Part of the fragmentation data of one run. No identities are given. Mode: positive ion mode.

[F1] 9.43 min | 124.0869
83.0631; 13.2 | 124.0866; 100.0

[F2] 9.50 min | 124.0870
107.0590; 23.1 | 124.0864; 100.0

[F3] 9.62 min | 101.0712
100.1399; 8.2 | 100.9046; 19.8 | 101.0714; 100.0 | 101.1087; 14.3

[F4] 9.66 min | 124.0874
123.0710; 4.3 | 123.0909; 12.6 | 124.0362; 10.6 | 124.0871; 100.0

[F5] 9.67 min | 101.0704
100.1120; 28.9 | 101.0723; 100.0 | 101.1088; 20.8

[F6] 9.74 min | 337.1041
135.0010; 22.5 | 233.2291; 18.9 | 270.9791; 20.7 | 335.0890; 20.7 | 337.1084; 100.0

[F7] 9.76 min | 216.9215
80.9478; 100.0 | 158.9606; 20.3

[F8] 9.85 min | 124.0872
81.9564; 7.3 | 124.0867; 100.0

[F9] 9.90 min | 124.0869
113.8608; 5.0 | 124.0876; 100.0

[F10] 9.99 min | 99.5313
76.9335; 12.2 | 79.0185; 60.4 | 82.0122; 16.5 | 88.0023; 20.7 | 88.0226; 37.8 | 91.0307; 29.3 | 97.0098; 55.5 | 97.0299; 100.0 | 97.9439; 11.6 | 98.0050; 21.9

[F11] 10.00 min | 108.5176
79.0191; 55.1 | 89.0105; 55.1 | 89.9633; 100.0 | 90.0015; 51.0 | 94.9419; 55.1 | 97.9991; 81.6 | 98.0149; 63.3 | 98.9595; 69.4

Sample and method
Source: Homo sapiens
Instrument: maXis
Preparation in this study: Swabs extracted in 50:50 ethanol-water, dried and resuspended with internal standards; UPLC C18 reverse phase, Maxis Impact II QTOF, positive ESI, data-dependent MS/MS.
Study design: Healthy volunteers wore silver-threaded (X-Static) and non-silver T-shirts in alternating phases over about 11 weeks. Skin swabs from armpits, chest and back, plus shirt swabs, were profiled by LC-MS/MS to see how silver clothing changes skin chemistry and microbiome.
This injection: time: Week 7; material: skin swab, lower back; clinical group: healthy; method: reverse phase C18, positive ESI, Maxis Impact II
Project: Lululemon clothes study
Tags: clothes, beauty
